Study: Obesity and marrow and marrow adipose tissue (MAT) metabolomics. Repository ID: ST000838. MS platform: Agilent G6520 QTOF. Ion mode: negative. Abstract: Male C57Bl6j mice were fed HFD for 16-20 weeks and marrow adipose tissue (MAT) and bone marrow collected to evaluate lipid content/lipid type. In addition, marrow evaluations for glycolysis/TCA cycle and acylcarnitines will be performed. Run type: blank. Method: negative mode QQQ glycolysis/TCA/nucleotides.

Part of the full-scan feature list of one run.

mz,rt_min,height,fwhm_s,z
293.893,28.14,7.7e2,14,-
430.835,28.14,5.1e2,20,-
663.353,28.14,3.8e2,9,-
194.906,28.15,5.4e2,9,-
394.974,28.15,4.6e2,9,-
444.866,28.15,3.8e2,14,-
282.251,28.15,3.5e2,14,-
314.908,28.17,7.8e2,74,-
297.154,28.17,5.4e2,9,-
260.919,28.17,4.9e2,28,-
445.238,28.17,4.6e2,9,-
681.349,28.18,3.5e2,7,-
227.202,28.20,7.6e2,30,-
290.905,28.20,7.5e2,17,-
519.284,28.20,3.2e2,10,-
395.875,28.22,4.4e2,6,-
288.068,28.22,3.3e2,8,-
407.279,28.23,8.1e2,8,-
253.218,28.23,6.9e2,47,-
460.232,28.23,4.8e2,20,-
130.086,28.23,4.4e2,11,-
316.065,28.23,4.3e2,17,-
276.050,28.23,3.3e2,14,-
280.987,28.27,7.0e2,9,-
532.310,28.27,4.8e2,10,-
269.252,28.27,4.3e2,6,-
671.336,28.28,5.6e2,18,-
171.138,28.28,3.9e2,30,-
395.869,28.30,4.5e2,16,-
346.880,28.32,8.3e2,7,-
338.899,28.32,7.8e2,24,-
499.278,28.32,5.6e2,16,-
259.921,28.32,5.4e2,8,-
341.035,28.32,4.8e2,26,-
212.928,28.32,4.5e2,11,-
514.286,28.32,3.4e2,5,-
177.039,28.33,6.2e2,10,-
527.277,28.33,5.0e2,25,-
398.865,28.33,4.9e2,35,-
191.021,28.33,3.9e2,13,-
